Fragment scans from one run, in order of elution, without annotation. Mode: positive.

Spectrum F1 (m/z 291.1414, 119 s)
259.115, 100 | 273.123, 8 | 245.129, 6 | 273.085, 4 | 246.113, 4 | 245.082, 4 | 139.076, 4

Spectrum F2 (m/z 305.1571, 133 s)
305.155, 100 | 213.090, 6 | 273.123, 5 | 287.100, 5 | 173.097, 4 | 185.097, 4 | 145.102, 4 | 259.102, 4 | 171.081, 4 | 199.076, 4

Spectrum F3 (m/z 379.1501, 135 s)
379.146, 100 | 74.097, 52 | 361.142, 45 | 333.102, 35 | 361.089, 34 | 287.093, 32 | 218.827, 28 | 199.075, 24 | 243.102, 24 | 343.125, 24

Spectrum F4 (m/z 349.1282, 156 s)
331.126, 100 | 303.129, 74 | 157.101, 73 | 285.115, 67 | 257.115, 67 | 185.097, 56 | 187.075, 56 | 229.085, 55 | 257.083, 54 | 243.103, 53

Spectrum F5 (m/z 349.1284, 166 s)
331.127, 100 | 285.114, 92 | 303.127, 92 | 215.107, 85 | 257.118, 80 | 185.096, 74 | 229.123, 64 | 243.103, 64 | 157.101, 63 | 171.117, 61

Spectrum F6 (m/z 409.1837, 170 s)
409.188, 100 | 74.097, 21 | 391.151, 16 | 345.138, 12 | 243.101, 12 | 373.133, 12 | 327.125, 11 | 227.107, 11 | 185.096, 11 | 299.092, 10

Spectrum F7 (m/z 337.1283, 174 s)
319.126, 100 | 273.115, 66 | 291.130, 66 | 227.106, 53 | 189.091, 52 | 185.097, 47 | 173.096, 47 | 231.100, 45 | 159.081, 45 | 157.102, 44

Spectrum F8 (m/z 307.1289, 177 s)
307.127, 100 | 261.117, 42 | 289.114, 41 | 215.106, 34 | 173.096, 34 | 289.153, 33 | 231.149, 31 | 159.081, 30 | 124.076, 28 | 201.091, 27

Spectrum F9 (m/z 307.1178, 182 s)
173.097, 100 | 215.107, 87 | 289.113, 74 | 201.090, 69 | 243.102, 67 | 261.116, 67 | 159.081, 62 | 145.102, 61 | 217.814, 55 | 187.112, 54

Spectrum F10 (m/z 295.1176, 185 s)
231.102, 100 | 189.091, 93 | 249.159, 93 | 161.096, 88 | 203.106, 83 | 277.154, 82 | 249.114, 74 | 147.080, 73 | 133.102, 71 | 124.076, 69

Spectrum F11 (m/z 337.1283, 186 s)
319.124, 100 | 273.113, 76 | 291.127, 71 | 227.107, 70 | 173.096, 67 | 145.101, 63 | 159.080, 60 | 217.086, 58 | 203.106, 57 | 213.091, 56

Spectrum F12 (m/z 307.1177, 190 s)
173.096, 100 | 261.118, 97 | 201.091, 96 | 215.107, 78 | 243.102, 78 | 289.114, 77 | 159.081, 62 | 145.101, 57 | 187.075, 56 | 187.112, 55

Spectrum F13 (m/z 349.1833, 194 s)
349.182, 100 | 285.113, 14 | 257.117, 13 | 331.123, 13 | 303.125, 13 | 215.107, 11 | 243.102, 9 | 201.090, 8 | 143.086, 8 | 197.096, 8

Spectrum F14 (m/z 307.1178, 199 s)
173.096, 100 | 243.102, 83 | 201.091, 80 | 215.106, 79 | 261.116, 69 | 289.112, 68 | 145.101, 66 | 161.097, 56 | 159.081, 56 | 187.112, 55

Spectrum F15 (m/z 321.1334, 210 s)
275.129, 100 | 201.091, 99 | 257.117, 99 | 303.127, 90 | 173.096, 88 | 187.111, 87 | 215.107, 85 | 229.122, 81 | 159.081, 79 | 157.101, 77

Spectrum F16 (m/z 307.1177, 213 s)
261.116, 100 | 243.102, 92 | 173.096, 92 | 215.106, 91 | 145.101, 84 | 201.091, 83 | 187.112, 73 | 171.117, 70 | 159.081, 66 | 289.111, 65

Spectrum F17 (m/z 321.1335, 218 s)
229.122, 100 | 215.106, 95 | 173.096, 80 | 257.117, 77 | 187.112, 67 | 201.091, 67 | 275.129, 66 | 185.096, 66 | 157.101, 63 | 159.081, 62

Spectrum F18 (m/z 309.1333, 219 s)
245.116, 100 | 217.122, 90 | 203.107, 90 | 236.116, 86 | 204.088, 86 | 157.102, 84 | 291.127, 79 | 217.085, 78 | 175.112, 78 | 189.090, 78

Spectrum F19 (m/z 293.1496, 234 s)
293.148, 100 | 248.128, 47 | 206.081, 47 | 173.096, 38 | 201.091, 33 | 187.112, 33 | 145.101, 31 | 247.095, 30 | 275.133, 30 | 159.117, 29

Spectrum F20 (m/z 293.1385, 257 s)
187.112, 100 | 173.096, 100 | 159.117, 97 | 229.122, 91 | 247.132, 82 | 275.133, 74 | 145.102, 71 | 133.101, 70 | 201.091, 67 | 119.086, 60

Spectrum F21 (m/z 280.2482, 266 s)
74.097, 100 | 234.113, 17 | 262.107, 12 | 57.071, 8 | 221.071, 8 | 220.097, 8 | 262.143, 5 | 216.105, 5 | 145.101, 5 | 133.101, 5

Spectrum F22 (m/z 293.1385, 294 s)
293.137, 100 | 247.133, 39 | 201.127, 39 | 229.122, 38 | 187.112, 36 | 173.096, 34 | 159.117, 32 | 275.128, 32 | 145.101, 27 | 70.066, 24

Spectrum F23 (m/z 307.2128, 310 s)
307.212, 100 | 154.110, 12 | 127.099, 10 | 95.086, 10 | 261.149, 9 | 58.066, 9 | 173.096, 9 | 159.117, 9 | 145.101, 9 | 201.127, 9

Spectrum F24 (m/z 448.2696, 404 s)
74.097, 100 | 57.071, 10 | 218.116, 10 | 303.330, 5

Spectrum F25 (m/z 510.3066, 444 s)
74.097, 100 | 57.071, 11

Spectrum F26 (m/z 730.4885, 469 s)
74.097, 100 | 183.162, 66 | 218.838, 17 | 185.159, 13 | 147.185, 12 | 168.012, 6 | 155.198, 5 | 356.830, 5 | 104.912, 5 | 52.003, 5

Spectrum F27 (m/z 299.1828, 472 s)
299.184, 100 | 253.158, 12 | 239.143, 11 | 169.101, 10 | 281.152, 10 | 67.055, 8 | 197.132, 8 | 225.126, 8 | 211.111, 8 | 157.101, 8

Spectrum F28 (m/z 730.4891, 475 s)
74.097, 100 | 183.162, 71 | 185.160, 12 | 147.186, 11 | 57.071, 5 | 303.337, 5 | 77.029, 5 | 660.447, 4 | 403.297, 4

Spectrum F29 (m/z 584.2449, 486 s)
74.097, 100 | 217.862, 16 | 57.070, 12 | 303.335, 4

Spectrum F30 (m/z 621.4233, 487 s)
74.097, 100 | 183.162, 38 | 217.264, 22 | 185.160, 9 | 147.186, 7 | 303.346, 6 | 57.071, 5 | 75.101, 5 | 426.928, 4

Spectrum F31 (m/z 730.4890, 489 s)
74.097, 100 | 183.163, 81 | 185.159, 15 | 147.186, 9 | 303.320, 6 | 399.237, 5 | 550.625, 4 | 285.096, 4 | 86.871, 4

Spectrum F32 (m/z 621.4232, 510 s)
74.097, 100 | 183.162, 48 | 621.421, 15 | 185.160, 9 | 147.186, 8

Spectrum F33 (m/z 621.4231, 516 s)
74.097, 100 | 183.162, 40 | 185.160, 12 | 147.186, 7 | 303.348, 6 | 164.087, 5 | 177.980, 4

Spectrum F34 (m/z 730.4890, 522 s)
74.097, 100 | 183.162, 75 | 147.186, 13 | 185.160, 12 | 221.093, 5 | 340.972, 4 | 432.872, 4 | 582.203, 4

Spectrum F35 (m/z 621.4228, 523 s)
74.097, 100 | 183.162, 46 | 185.160, 11 | 147.185, 8 | 501.522, 5

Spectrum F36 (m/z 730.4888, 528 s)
74.097, 100 | 183.162, 92 | 185.159, 18 | 147.186, 12 | 292.229, 4

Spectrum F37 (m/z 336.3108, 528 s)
74.097, 100 | 218.041, 25 | 57.071, 15 | 265.221, 6 | 293.052, 6 | 303.348, 6 | 168.087, 5 | 61.888, 5 | 54.039, 5

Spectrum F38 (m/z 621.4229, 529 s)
74.097, 100 | 183.162, 52 | 185.160, 13 | 147.185, 9 | 57.071, 5

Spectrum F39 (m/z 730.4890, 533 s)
74.097, 100 | 183.162, 53 | 185.160, 11 | 147.186, 9 | 281.097, 7 | 195.063, 5 | 295.746, 4 | 282.100, 4

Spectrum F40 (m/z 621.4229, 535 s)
74.097, 100 | 183.162, 46 | 185.160, 11 | 147.186, 8 | 57.071, 5

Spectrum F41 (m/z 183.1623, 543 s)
105.034, 100 | 74.097, 35 | 113.964, 12 | 57.071, 6

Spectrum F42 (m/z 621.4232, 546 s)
74.097, 100 | 183.162, 51 | 185.160, 16 | 147.186, 11 | 303.324, 5

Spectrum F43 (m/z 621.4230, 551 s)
74.097, 100 | 183.163, 49 | 185.159, 11 | 147.185, 8 | 303.334, 6

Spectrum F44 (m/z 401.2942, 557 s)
74.097, 100 | 216.874, 21 | 183.163, 11 | 147.186, 7 | 57.071, 6 | 401.291, 6 | 303.315, 5 | 161.096, 4

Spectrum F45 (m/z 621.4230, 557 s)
74.097, 100 | 183.163, 48 | 185.160, 11 | 147.186, 8 | 303.317, 5

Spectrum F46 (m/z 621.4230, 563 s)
74.097, 100 | 183.162, 35 | 185.159, 10 | 147.185, 6 | 219.056, 5 | 219.080, 5

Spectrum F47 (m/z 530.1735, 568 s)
530.172, 100 | 344.976, 99 | 91.058, 59 | 74.097, 47 | 73.047, 46 | 415.036, 23 | 114.074, 8 | 326.968, 5 | 367.992, 4

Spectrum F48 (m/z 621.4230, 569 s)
74.097, 100 | 183.162, 54 | 185.159, 13 | 147.186, 11

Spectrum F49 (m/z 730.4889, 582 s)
74.097, 100 | 183.162, 74 | 185.159, 15 | 147.186, 12 | 605.420, 5 | 222.088, 4

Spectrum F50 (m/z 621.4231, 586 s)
74.097, 100 | 183.162, 46 | 621.420, 15 | 185.159, 8 | 147.186, 8 | 219.935, 5

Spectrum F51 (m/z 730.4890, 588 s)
74.097, 100 | 183.162, 66 | 147.186, 16 | 185.159, 13 | 605.420, 8 | 220.201, 8 | 650.446, 6 | 303.326, 5

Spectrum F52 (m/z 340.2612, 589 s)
74.097, 100 | 98.985, 42 | 57.071, 16 | 218.059, 9 | 218.085, 5 | 211.112, 4

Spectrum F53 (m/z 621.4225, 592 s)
621.419, 100 | 74.097, 93 | 183.162, 44 | 185.160, 12 | 147.186, 8 | 220.898, 6 | 69.045, 4

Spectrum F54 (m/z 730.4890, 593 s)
74.097, 100 | 183.163, 80 | 185.159, 18 | 147.186, 11 | 292.228, 5

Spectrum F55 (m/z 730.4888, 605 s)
74.097, 100 | 183.162, 74 | 185.160, 14 | 147.186, 14 | 292.229, 5

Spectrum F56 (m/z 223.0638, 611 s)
57.071, 100 | 95.086, 98 | 107.086, 93 | 121.101, 92 | 69.071, 87 | 109.102, 84 | 81.070, 78 | 93.070, 77 | 195.116, 64 | 83.086, 64

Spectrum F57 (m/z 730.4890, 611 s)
74.097, 100 | 183.162, 90 | 185.159, 17 | 147.186, 12 | 292.228, 5

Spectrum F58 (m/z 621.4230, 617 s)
74.097, 100 | 183.163, 53 | 185.159, 13 | 147.186, 11

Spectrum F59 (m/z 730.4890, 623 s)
74.097, 100 | 183.162, 86 | 147.186, 18 | 216.877, 15 | 185.159, 15 | 292.227, 6

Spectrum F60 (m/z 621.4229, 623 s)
74.097, 100 | 183.162, 55 | 185.159, 13 | 217.104, 12 | 147.186, 10

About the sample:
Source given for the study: environmental samples
MS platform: Q Exactive HF
Preparation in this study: Seawater DOM solid-phase extracted on PPL cartridges; LC-MS/MS in positive mode on a Q Exactive HF.
Sample: extract: PPL solid-phase extraction; setting: incubation experiment E1; method: LC-MS/MS positive mode, Q Exactive HF; material: seawater dissolved organic matter
Study: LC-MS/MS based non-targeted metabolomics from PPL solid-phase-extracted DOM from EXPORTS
